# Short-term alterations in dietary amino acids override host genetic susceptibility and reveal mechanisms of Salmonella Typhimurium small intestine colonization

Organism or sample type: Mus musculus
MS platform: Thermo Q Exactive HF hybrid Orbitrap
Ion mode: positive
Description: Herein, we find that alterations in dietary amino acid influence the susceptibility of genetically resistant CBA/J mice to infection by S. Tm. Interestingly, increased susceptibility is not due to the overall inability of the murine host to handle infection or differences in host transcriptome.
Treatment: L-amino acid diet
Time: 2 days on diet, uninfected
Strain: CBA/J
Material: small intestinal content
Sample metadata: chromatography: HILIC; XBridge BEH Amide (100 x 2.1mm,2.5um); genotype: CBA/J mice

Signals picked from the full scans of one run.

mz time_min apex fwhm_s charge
74.0964 6.79 4.1e6 2 -
213.1233 6.81 5.3e6 21 1
201.9838 6.85 1.5e7 5 -
74.0963 6.86 4.4e6 5 -
74.0964 6.92 4.5e6 1 -
295.1287 6.94 4.2e6 5 1
132.0766 6.98 3.2e7 1 -
132.0766 6.99 6.2e7 1 -
74.0964 6.99 4.1e6 2 -
74.0963 7.04 4.6e6 5 -
132.0766 7.05 1.6e8 2 1
263.1460 7.06 1.3e7 5 1
132.0766 7.06 1.5e8 2 -
90.0552 7.07 6.4e6 2 -
90.0553 7.09 8.4e6 1 -
90.0552 7.10 1.2e7 1 -
132.0767 7.11 1.1e8 3 -
90.0553 7.11 1.4e7 2 -
90.0553 7.13 1.8e7 2 1
90.0553 7.13 1.8e7 1 1
74.0964 7.13 4.4e6 5 -
312.1109 7.14 1.7e7 13 1
90.0553 7.14 1.6e7 2 1
334.0928 7.15 4.1e6 12 -
74.0964 7.17 4.4e6 5 -
74.0964 7.22 4.4e6 2 1
74.0964 7.24 4.3e6 2 -
74.0964 7.27 4.3e6 2 -
302.1209 7.28 1.5e7 25 1
74.0964 7.29 4.4e6 4 -
247.1288 7.36 5.8e6 5 1
263.1318 7.36 3.7e6 22 -
280.1389 7.38 1.0e8 21 -
262.1285 7.38 2.9e7 25 -
281.1422 7.40 1.3e7 26 -
269.1607 7.41 4.2e6 5 -
120.0655 7.43 6.2e6 3 1
120.0655 7.45 5.4e6 3 -
74.0964 7.46 4.5e6 2 -
579.2371 7.50 3.7e6 14 1
74.0964 7.52 4.3e6 3 -
74.0964 7.60 4.8e6 4 -
74.0964 7.64 4.7e6 1 -
218.1248 7.65 3.4e6 5 -
74.0964 7.66 4.6e6 2 -
300.1053 7.70 1.0e7 27 -
74.0964 7.70 4.7e6 3 -
577.2215 7.76 1.1e7 13 1
74.0964 7.77 4.6e6 5 1
148.0604 7.80 1.0e7 1 -
84.0448 7.83 9.8e6 1 -
148.0604 7.84 1.2e8 1 -
130.0499 7.84 5.6e7 2 -
278.1233 7.84 1.4e8 31 1
260.1129 7.84 2.5e7 30 1
74.0964 7.85 4.9e6 6 -
147.0765 7.86 3.2e7 2 1
84.0449 7.86 2.3e7 2 -
130.0499 7.86 7.2e7 2 -
102.0550 7.86 9.0e6 2 -
130.0499 7.87 7.7e7 3 1
148.0604 7.88 2.4e8 2 1
84.0448 7.88 3.1e7 3 1
102.0550 7.88 1.0e7 4 1
131.0532 7.90 4.2e6 3 -
148.0604 7.91 2.1e8 2 -
84.0448 7.91 2.6e7 3 -
74.0964 7.93 4.2e6 1 -
328.1388 7.93 3.5e6 12 -
74.0964 7.94 4.3e6 3 -
361.1979 7.95 4.3e6 5 1
106.0499 7.96 3.8e6 5 1
74.0964 7.97 4.6e6 2 -
148.0604 7.98 1.9e7 1 -
258.1101 7.99 2.8e7 6 1
133.0608 8.04 5.1e6 4 1
133.0608 8.05 5.2e6 3 1
74.0964 8.07 4.4e6 2 -
74.0964 8.09 4.5e6 2 -
112.0868 8.12 4.2e6 3 1
74.0964 8.20 4.5e6 6 -
255.1451 8.21 4.4e6 6 1
74.0964 8.23 4.6e6 1 -
162.0761 8.23 4.3e6 2 -
310.0953 8.28 1.1e7 5 1
162.0761 8.28 7.5e6 4 -
74.0964 8.29 4.0e6 1 -
180.0867 8.30 5.2e6 3 1
74.0964 8.30 4.8e6 4 -
74.0964 8.32 4.6e6 4 -
304.1002 8.35 5.4e6 25 -
74.0964 8.37 4.7e6 2 -
74.0964 8.40 4.6e6 1 -
134.0447 8.42 4.4e6 1 -
74.0963 8.42 4.7e6 2 -
134.0447 8.44 3.4e7 1 -
264.1077 8.44 3.1e7 9 -
310.0953 8.44 8.3e6 5 1
162.0761 8.44 3.8e6 1 -
88.0397 8.45 7.9e6 1 -
162.0761 8.46 4.0e6 2 -
88.0397 8.46 1.2e7 1 -
134.0448 8.47 1.1e8 1 1
116.0341 8.47 8.1e6 2 -
74.0236 8.47 5.0e6 2 -
74.0236 8.48 6.1e6 2 1
282.1181 8.48 1.4e8 11 1
252.1077 8.48 2.1e7 16 1
134.0447 8.49 1.3e8 3 1
264.1077 8.49 3.7e7 8 1
88.0397 8.49 1.5e7 2 1
74.0236 8.49 6.1e6 2 1
246.0972 8.49 4.9e6 10 -
116.0341 8.50 9.7e6 2 1
88.0397 8.51 1.4e7 1 1
134.0447 8.52 1.0e8 3 1
234.0972 8.52 1.8e7 16 -
135.0481 8.53 3.8e6 2 -
74.0236 8.53 3.6e6 3 -
260.1968 8.56 3.7e6 5 -
74.0964 8.59 4.6e6 3 -
74.0964 8.65 4.6e6 4 -
238.0921 8.70 5.2e6 14 -
134.0448 8.73 5.0e6 1 -
238.0921 8.75 5.6e6 3 -
74.0964 8.77 4.2e6 2 -
134.0448 8.78 4.5e6 7 -
553.1986 8.79 3.9e6 5 1
277.1029 8.79 7.7e7 5 1
74.0964 8.79 4.3e6 2 -
328.1059 8.82 8.4e6 20 1
74.0964 8.84 4.3e6 1 -
74.0964 8.88 4.3e6 2 -
442.1917 8.88 3.6e6 18 1
253.1294 8.96 5.9e6 7 1
220.0816 9.04 1.8e7 29 1
238.0921 9.04 7.5e6 21 1
292.1025 9.06 1.5e7 22 -
310.1130 9.08 9.3e7 19 1
74.0964 9.09 4.3e6 4 -
250.0921 9.10 2.2e7 25 1
440.1760 9.10 4.8e6 14 1
268.1025 9.10 4.7e7 26 1
74.0964 9.10 4.4e6 2 -
110.0712 9.12 4.2e6 2 -
227.1138 9.13 9.2e6 5 1
74.0964 9.14 4.3e6 1 -
175.1190 9.15 2.6e7 1 -
110.0712 9.15 6.4e6 2 1
156.0768 9.17 4.6e7 3 1
110.0712 9.17 6.3e6 3 -
263.0873 9.17 5.0e6 5 1
74.0964 9.18 4.3e6 2 -
175.1189 9.20 1.2e8 2 -
175.1189 9.21 1.2e8 4 1
400.1448 9.23 3.9e6 5 1
74.0964 9.24 4.2e6 2 -
235.0925 9.32 5.5e6 5 1
74.0964 9.35 4.1e6 3 -
147.1129 9.36 3.5e6 1 -
156.0768 9.37 4.7e6 2 -
130.0863 9.38 4.8e6 1 1
147.1128 9.39 1.8e7 1 -
84.0812 9.39 4.0e6 2 -
130.0864 9.40 1.3e7 2 -
130.0863 9.40 1.5e7 2 -
147.1128 9.41 4.2e7 2 1
84.0812 9.42 5.3e6 4 1
130.0863 9.43 2.0e7 4 -
147.1128 9.44 4.1e7 2 1
74.0964 9.47 4.0e6 1 -
74.0964 9.49 4.1e6 3 -
213.0983 9.50 4.7e6 5 1
227.1139 9.54 3.8e6 5 1
246.1561 9.54 4.1e6 5 1
74.0964 9.58 3.9e6 4 -
406.1456 9.61 6.4e6 6 -
296.0976 9.61 1.6e7 12 1
278.0870 9.61 7.4e6 13 1
74.0964 9.62 3.9e6 2 -
74.0964 9.64 4.2e6 2 -
74.0964 9.67 4.1e6 3 -
74.0964 9.73 3.8e6 1 -
74.0964 9.74 4.0e6 1 -
74.0964 9.76 4.1e6 2 -
232.1404 9.79 6.1e6 3 1
74.0964 9.83 4.2e6 3 -
319.1327 9.92 4.4e6 16 -
74.0964 9.92 3.9e6 2 -
318.1294 9.94 3.3e7 17 -
74.0964 10.03 3.7e6 1 -
339.1760 10.04 4.5e6 20 -
338.1691 10.04 4.2e6 20 -
337.1713 10.05 3.0e8 20 -
338.1746 10.08 4.1e7 20 -
74.0964 10.09 3.6e6 2 -
74.0964 10.12 3.8e6 8 -
309.1653 10.22 2.2e8 12 1
291.1550 10.22 5.7e6 11 1
617.3237 10.23 3.6e6 8 -
251.1601 10.24 6.1e6 14 1
74.0964 10.29 3.8e6 3 -
241.0311 10.29 6.8e6 3 1
74.0964 10.30 3.7e6 1 -
74.0964 10.32 3.5e6 1 -
151.0353 10.34 5.9e6 1 -
110.0086 10.36 2.0e7 1 -
128.0192 10.38 9.3e6 2 -
153.0328 10.38 7.3e6 2 -
155.0301 10.38 5.5e6 2 -
169.0458 10.38 4.3e6 1 -
241.9995 10.38 3.7e6 2 -
111.0102 10.38 3.5e6 1 -
114.0036 10.38 4.2e6 2 -
151.0353 10.39 6.2e7 3 1
110.0085 10.39 3.5e7 1 -
152.0361 10.40 8.1e6 5 -
155.0301 10.40 7.0e6 8 -
265.0155 10.41 1.7e7 7 1
128.0192 10.41 1.0e7 5 -
223.9890 10.41 9.9e6 7 1
337.9691 10.41 4.1e6 6 -
82.5376 10.41 3.9e6 3 -
110.0085 10.41 3.5e7 1 1
169.0458 10.41 5.8e6 4 1
110.0086 10.41 3.6e7 2 1
241.9995 10.41 5.4e6 7 1
114.0036 10.41 4.6e6 3 1
151.0353 10.42 6.1e7 3 -
110.0086 10.42 3.3e7 1 1
123.0402 10.43 3.9e6 4 -
152.0381 10.45 6.7e6 6 -
111.0107 10.45 4.1e6 1 -
114.0035 10.45 4.1e6 2 -
151.0353 10.46 5.0e7 2 -
112.0062 10.46 3.8e6 2 -
169.0458 10.46 4.6e6 6 -
128.0192 10.47 7.6e6 2 -
74.0964 10.48 3.6e6 11 -
110.0086 10.50 2.2e7 1 -
110.0086 10.51 2.4e7 3 1
151.0353 10.53 2.9e7 3 -
110.0086 10.54 1.6e7 3 -
74.0964 10.60 3.7e6 7 -
309.1653 10.65 1.1e8 9 1
74.0964 10.67 3.7e6 3 -
74.0964 10.71 3.4e6 2 -
74.0964 10.73 3.5e6 1 -
337.1715 10.76 1.5e7 33 1
74.0964 10.76 3.4e6 4 -
318.1294 10.83 8.5e6 32 1
684.2553 10.83 6.1e6 9 1
74.0964 10.84 3.5e6 3 -
146.1652 10.85 4.2e6 2 1
146.1652 10.89 4.5e6 2 -
146.1652 10.91 4.7e6 2 -
74.0964 10.91 3.5e6 2 -
499.2244 10.92 1.3e7 9 1
74.0964 10.94 3.7e6 2 -
146.1652 10.97 4.3e6 3 -
74.0964 11.00 3.5e6 2 -
74.0964 11.03 3.5e6 4 -
146.1652 11.04 3.7e6 2 -
74.0964 11.08 3.5e6 2 -
471.2183 11.08 5.0e7 12 1
493.2003 11.10 4.0e6 8 1
125.9862 11.12 1.3e7 1 -
84.9601 11.12 7.2e6 1 -
125.9862 11.12 1.8e7 1 -
84.9601 11.13 1.2e7 1 -
84.9601 11.13 1.4e7 1 -
84.9601 11.14 1.6e7 1 -
125.9862 11.15 4.8e7 2 1
84.9601 11.18 2.5e7 1 -
214.9176 11.18 1.5e7 6 1
344.8754 11.18 4.2e6 6 -
125.9862 11.19 5.5e7 4 1
143.9969 11.19 6.9e6 5 1
167.0128 11.19 2.5e7 8 1
255.9440 11.19 1.4e7 7 1
385.9018 11.19 3.6e6 6 -
84.9601 11.22 2.0e7 1 -
84.9601 11.22 2.0e7 1 -
84.9601 11.24 1.7e7 1 -
125.9862 11.25 3.7e7 1 -
84.9601 11.25 1.5e7 1 -
125.9863 11.26 3.1e7 2 -
84.9602 11.27 1.1e7 1 -
84.9601 11.28 1.3e7 4 -
125.9862 11.30 2.0e7 2 -
125.9862 11.33 1.5e7 4 -
84.9602 11.34 4.4e6 2 -
125.9863 11.40 5.3e6 1 -
125.9863 11.40 6.3e6 3 -
125.9863 11.44 4.4e6 1 -
125.9863 11.45 4.1e6 2 -
125.9862 11.46 3.5e6 1 -
337.1716 12.16 3.6e6 9 1
318.1295 12.39 4.0e6 7 1
999.3557 12.61 5.1e6 5 2
318.1295 12.61 4.3e6 8 1
337.1715 12.62 4.2e6 8 -
74.0964 19.52 3.6e6 2 -
74.0964 19.57 3.4e6 2 -
74.0964 19.60 3.4e6 3 -
74.0964 19.96 3.4e6 2 -
74.0964 20.03 3.4e6 2 1
74.0964 22.09 3.4e6 3 -
74.0964 22.29 3.5e6 1 -
74.0964 22.33 3.5e6 4 -
74.0964 22.37 3.4e6 2 -
74.0964 22.41 3.5e6 3 -
74.0964 22.42 3.5e6 2 -
74.0964 22.47 3.6e6 2 -
74.0964 22.49 3.6e6 2 -
74.0964 22.51 3.5e6 2 -
74.0964 22.51 3.8e6 2 -
74.0964 22.54 3.5e6 1 -
74.0964 22.55 3.6e6 2 -
74.0964 22.58 3.6e6 3 -
74.0964 22.62 3.6e6 3 1
74.0964 22.65 3.7e6 2 -
74.0964 22.66 3.7e6 3 -
74.0964 22.69 3.6e6 1 -
74.0964 22.74 3.6e6 3 -
74.0964 22.75 3.6e6 1 -
74.0964 22.79 3.6e6 3 -
74.0964 22.80 3.7e6 1 -
74.0965 22.82 3.6e6 1 -
74.0964 22.84 3.7e6 2 -
74.0964 22.85 3.6e6 2 -
74.0964 22.90 3.7e6 3 -
74.0964 22.95 3.6e6 2 -
74.0964 22.98 3.6e6 2 -
74.0964 22.98 3.7e6 2 -
74.0964 23.03 3.6e6 1 -
74.0964 23.04 3.7e6 2 -
74.0964 23.06 3.7e6 2 -
74.0964 23.09 3.5e6 1 -
74.0964 23.10 3.7e6 2 -
74.0964 23.12 3.7e6 2 -
74.0964 23.14 3.8e6 1 -
74.0964 23.17 3.7e6 2 -
74.0964 23.18 3.7e6 1 -
74.0964 23.20 3.7e6 2 -
74.0964 23.22 3.6e6 1 -
74.0964 23.26 3.6e6 1 -
74.0964 23.31 3.6e6 1 -
74.0964 23.32 3.7e6 1 -
74.0964 23.35 3.7e6 5 -
74.0964 23.42 3.6e6 2 -
74.0964 23.43 3.5e6 2 -
74.0964 23.45 3.5e6 1 -
74.0964 23.46 3.6e6 1 -
74.0964 23.47 3.6e6 1 -
74.0964 23.48 3.6e6 1 -
74.0964 23.50 3.6e6 2 -
74.0964 23.53 3.5e6 1 -
74.0964 23.58 3.6e6 3 -
74.0964 23.62 3.5e6 1 -
74.0964 23.63 3.6e6 1 -
74.0964 23.68 3.8e6 4 -
74.0964 23.73 3.7e6 2 -
74.0964 23.74 3.5e6 1 -
74.0964 23.75 3.6e6 2 -
74.0964 23.78 3.5e6 1 -
74.0964 23.79 3.7e6 2 -
74.0964 23.83 3.7e6 3 -
74.0964 23.84 3.5e6 1 -
74.0964 23.87 3.6e6 1 -
74.0964 23.89 3.6e6 1 -
74.0964 23.90 3.6e6 1 -
74.0964 23.93 3.7e6 3 -
74.0964 23.96 3.6e6 2 -
74.0964 23.97 3.7e6 1 -
74.0964 23.99 3.7e6 1 -
74.0964 24.02 3.6e6 1 -
74.0964 24.03 3.7e6 3 -
74.0964 24.08 3.6e6 3 -
74.0964 24.11 3.7e6 2 -
74.0964 24.12 3.7e6 1 -
74.0964 24.12 3.6e6 1 -
74.0964 24.14 3.7e6 2 -
74.0964 24.15 3.5e6 1 -
74.0964 24.16 3.7e6 2 -
74.0964 24.20 3.8e6 4 1
74.0964 24.26 3.8e6 4 -
74.0964 24.29 3.7e6 1 -
74.0964 24.30 3.8e6 2 -
74.0964 24.32 3.7e6 1 1
74.0964 24.33 3.8e6 1 1
74.0964 24.34 3.7e6 2 -
74.0964 24.36 3.6e6 1 -
74.0964 24.37 3.8e6 2 -
74.0964 24.39 3.7e6 1 -
74.0964 24.43 3.8e6 3 -
74.0964 24.45 3.7e6 1 -
74.0964 24.46 3.9e6 3 -
74.0964 24.52 3.8e6 5 -
74.0964 24.56 3.8e6 1 -
